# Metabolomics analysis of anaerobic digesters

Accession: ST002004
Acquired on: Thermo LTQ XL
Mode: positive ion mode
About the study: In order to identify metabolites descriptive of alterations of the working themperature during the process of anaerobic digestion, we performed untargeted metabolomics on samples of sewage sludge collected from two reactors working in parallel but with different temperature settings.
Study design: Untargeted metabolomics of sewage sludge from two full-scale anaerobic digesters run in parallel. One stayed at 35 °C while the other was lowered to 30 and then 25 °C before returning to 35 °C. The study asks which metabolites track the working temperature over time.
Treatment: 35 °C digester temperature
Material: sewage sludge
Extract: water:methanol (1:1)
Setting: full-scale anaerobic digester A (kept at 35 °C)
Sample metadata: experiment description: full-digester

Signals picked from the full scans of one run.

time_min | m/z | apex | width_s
14.48 | 185.046 | 6.0e4 | 15
14.48 | 240.986 | 2.9e4 | 16
14.48 | 590.426 | 1.1e4 | 6
14.49 | 158.012 | 2.3e5 | 50
14.49 | 175.118 | 1.9e4 | 19
14.49 | 117.113 | 1.4e4 | 19
14.49 | 164.096 | 1.1e4 | 4
14.49 | 203.059 | 9.3e3 | 13
14.49 | 222.026 | 9.3e3 | 37
14.50 | 200.028 | 3.7e4 | 13
14.50 | 398.976 | 2.4e4 | 6
14.50 | 602.982 | 1.4e4 | 12
14.50 | 166.053 | 1.2e4 | 14
14.50 | 213.934 | 1.2e4 | 13
14.50 | 256.939 | 1.1e4 | 20
14.50 | 202.072 | 1.1e4 | 12
14.52 | 184.062 | 2.6e4 | 17
14.52 | 146.094 | 1.4e4 | 11
14.52 | 114.091 | 1.3e4 | 7
14.53 | 225.072 | 2.6e4 | 20
14.53 | 82.026 | 2.1e4 | 18
14.53 | 225.022 | 1.9e4 | 18
14.53 | 118.086 | 1.7e4 | 10
14.53 | 342.034 | 1.5e4 | 35
14.53 | 240.971 | 9.2e3 | 8
14.53 | 305.156 | 8.7e3 | 7
14.55 | 112.895 | 1.4e4 | 12
14.55 | 247.004 | 1.1e4 | 6
14.56 | 287.116 | 7.4e4 | 19
14.56 | 166.114 | 1.7e4 | 17
14.56 | 480.279 | 1.2e4 | 32
14.56 | 524.305 | 9.2e3 | 12
14.58 | 246.206 | 2.1e4 | 13
14.58 | 480.979 | 9.1e3 | 5
14.59 | 81.987 | 5.2e4 | 13
14.59 | 81.520 | 2.6e4 | 4
14.59 | 727.209 | 1.5e4 | 5
14.61 | 262.981 | 2.8e4 | 66
14.61 | 283.014 | 1.6e4 | 21
14.61 | 594.176 | 1.4e4 | 16
14.62 | 284.011 | 2.6e4 | 13
14.62 | 146.099 | 1.1e4 | 36
14.64 | 180.978 | 2.8e5 | 22
14.64 | 98.975 | 4.7e4 | 12
14.64 | 96.921 | 1.7e4 | 6
14.64 | 61.047 | 1.4e4 | 26
14.64 | 611.787 | 1.1e4 | 8
14.64 | 749.217 | 1.1e4 | 7
14.65 | 199.039 | 3.9e5 | 21
14.65 | 158.012 | 3.4e5 | 10
14.65 | 123.091 | 2.7e5 | 7
14.65 | 611.355 | 1.6e4 | 12
14.65 | 80.993 | 1.5e4 | 29
14.65 | 203.040 | 1.3e4 | 6
14.65 | 243.287 | 9.6e3 | 32
14.67 | 165.109 | 2.6e5 | 10
14.67 | 204.015 | 6.0e4 | 25
14.67 | 164.118 | 2.4e4 | 13
14.67 | 223.010 | 1.1e4 | 27
14.67 | 286.120 | 8.7e3 | 5
14.68 | 180.975 | 1.0e4 | 7
14.68 | 98.000 | 9.9e3 | 8
14.70 | 256.946 | 1.7e4 | 28
14.70 | 375.250 | 1.1e4 | 18
14.71 | 317.989 | 3.3e4 | 42
14.71 | 164.103 | 2.8e4 | 11
14.71 | 356.939 | 1.0e4 | 11
14.73 | 316.001 | 6.3e4 | 53
14.73 | 101.071 | 4.1e4 | 33
14.73 | 220.021 | 3.9e4 | 64
14.73 | 200.031 | 2.2e4 | 12
14.73 | 241.528 | 2.1e4 | 35
14.73 | 164.171 | 1.8e4 | 127
14.73 | 105.042 | 1.8e4 | 8
14.73 | 200.035 | 1.4e4 | 17
14.73 | 199.941 | 1.2e4 | 73
14.73 | 268.103 | 1.2e4 | 27
14.73 | 355.945 | 1.1e4 | 9
14.73 | 207.488 | 9.2e3 | 12
14.74 | 158.012 | 4.0e5 | 4
14.74 | 256.964 | 2.7e5 | 49
14.74 | 200.018 | 5.5e4 | 21
14.74 | 200.028 | 4.7e4 | 8
14.74 | 102.033 | 1.7e4 | 26
14.74 | 208.557 | 1.6e4 | 19
14.76 | 185.021 | 1.5e4 | 42
14.76 | 260.957 | 1.3e4 | 9
14.76 | 326.067 | 1.3e4 | 21
14.76 | 339.971 | 1.2e4 | 37
14.76 | 228.493 | 1.0e4 | 6
14.76 | 411.321 | 9.8e3 | 15
14.77 | 200.019 | 5.7e4 | 18
14.77 | 98.975 | 5.5e4 | 12
14.77 | 146.094 | 2.2e4 | 16
14.77 | 256.944 | 1.1e4 | 14
14.77 | 386.483 | 9.7e3 | 11
14.77 | 98.965 | 9.4e3 | 13
14.79 | 81.987 | 5.1e4 | 12
14.79 | 104.992 | 3.4e4 | 11
14.79 | 629.398 | 1.9e4 | 13
14.79 | 306.263 | 1.2e4 | 15
14.80 | 204.015 | 7.6e4 | 64
14.80 | 198.950 | 2.2e4 | 32
14.80 | 262.042 | 1.9e4 | 8
14.80 | 198.483 | 1.0e4 | 16
14.80 | 218.029 | 9.9e3 | 12
14.80 | 771.233 | 9.8e3 | 8
14.80 | 158.001 | 9.5e3 | 16
14.81 | 338.967 | 1.0e5 | 69
14.81 | 217.049 | 5.9e4 | 66
14.81 | 307.488 | 2.7e4 | 6
14.81 | 356.472 | 2.1e4 | 19
14.81 | 257.967 | 1.8e4 | 24
14.81 | 320.978 | 1.6e4 | 24
14.81 | 512.930 | 1.5e4 | 17
14.81 | 611.787 | 1.4e4 | 8
14.81 | 370.295 | 1.2e4 | 10
14.81 | 324.061 | 1.0e4 | 10
14.81 | 391.283 | 1.0e4 | 10
14.81 | 590.425 | 8.9e3 | 9
14.83 | 241.049 | 5.7e4 | 55
14.83 | 218.996 | 3.0e4 | 19
14.83 | 256.951 | 2.8e4 | 25
14.83 | 572.942 | 1.8e4 | 34
14.83 | 166.113 | 1.6e4 | 25
14.83 | 107.031 | 1.5e4 | 22
14.83 | 415.957 | 1.4e4 | 9
14.83 | 259.060 | 1.2e4 | 26
14.83 | 611.989 | 1.1e4 | 13
14.83 | 378.321 | 9.9e3 | 5
14.84 | 286.120 | 1.2e4 | 17
14.86 | 201.026 | 3.2e5 | 70
14.86 | 200.019 | 6.4e4 | 8
14.86 | 287.116 | 6.3e4 | 6
14.86 | 150.094 | 1.4e4 | 72
14.86 | 131.117 | 1.2e4 | 12
14.86 | 181.981 | 9.8e3 | 9
14.87 | 200.027 | 7.2e4 | 49
14.87 | 474.974 | 3.6e4 | 40
14.87 | 90.526 | 2.9e4 | 4
14.87 | 177.007 | 2.0e4 | 35
14.87 | 203.040 | 1.1e4 | 11
14.87 | 239.105 | 8.8e3 | 5
14.87 | 280.953 | 8.7e3 | 4
14.89 | 414.953 | 6.6e4 | 38
14.89 | 81.987 | 3.7e4 | 4
14.89 | 200.032 | 2.3e4 | 9
14.89 | 157.997 | 1.0e4 | 8
14.90 | 200.013 | 2.1e4 | 18
14.90 | 82.026 | 1.3e4 | 21
14.90 | 325.072 | 1.1e4 | 16
14.92 | 260.044 | 1.8e5 | 73
14.92 | 158.986 | 3.3e4 | 7
14.92 | 141.005 | 2.8e4 | 64
14.92 | 139.999 | 2.6e4 | 6
14.92 | 200.009 | 1.4e4 | 10
14.92 | 200.063 | 1.3e4 | 31
14.92 | 66.149 | 1.2e4 | 325
14.92 | 219.021 | 1.1e4 | 19
14.93 | 139.988 | 1.0e4 | 12
14.93 | 771.484 | 9.9e3 | 4
14.95 | 186.043 | 1.7e4 | 28
14.95 | 436.944 | 1.6e4 | 19
14.95 | 191.022 | 1.6e4 | 32
14.95 | 199.982 | 1.4e4 | 25
14.95 | 164.124 | 8.8e3 | 9
14.96 | 164.140 | 1.6e4 | 35
14.96 | 222.026 | 1.5e4 | 48
14.96 | 197.960 | 1.1e4 | 16
14.96 | 59.062 | 1.1e4 | 13
14.96 | 212.087 | 1.1e4 | 19
14.96 | 146.980 | 1.0e4 | 13
14.98 | 277.478 | 2.7e4 | 12
14.98 | 261.047 | 1.7e4 | 66
14.98 | 629.599 | 1.3e4 | 9
14.98 | 163.132 | 9.0e3 | 7
14.99 | 123.091 | 3.4e5 | 22
14.99 | 287.116 | 6.6e4 | 6
14.99 | 384.082 | 3.5e4 | 58
14.99 | 146.093 | 2.8e4 | 24
14.99 | 202.019 | 2.7e4 | 42
14.99 | 77.071 | 2.4e4 | 19
14.99 | 147.112 | 2.0e4 | 16
14.99 | 139.991 | 1.9e4 | 16
14.99 | 223.010 | 1.3e4 | 12
14.99 | 200.105 | 1.3e4 | 52
14.99 | 330.897 | 1.2e4 | 21
14.99 | 192.544 | 8.8e3 | 13
15.01 | 180.978 | 2.8e5 | 51
15.01 | 219.037 | 3.7e4 | 63
15.01 | 294.919 | 9.6e3 | 6
15.02 | 164.107 | 8.7e4 | 3
15.02 | 200.018 | 6.4e4 | 10
15.02 | 200.028 | 5.2e4 | 4
15.02 | 358.012 | 3.2e4 | 34
15.02 | 629.398 | 1.7e4 | 11
15.02 | 512.930 | 1.1e4 | 15
15.02 | 221.022 | 1.1e4 | 8
15.02 | 286.107 | 1.0e4 | 6
15.04 | 496.956 | 2.1e4 | 39
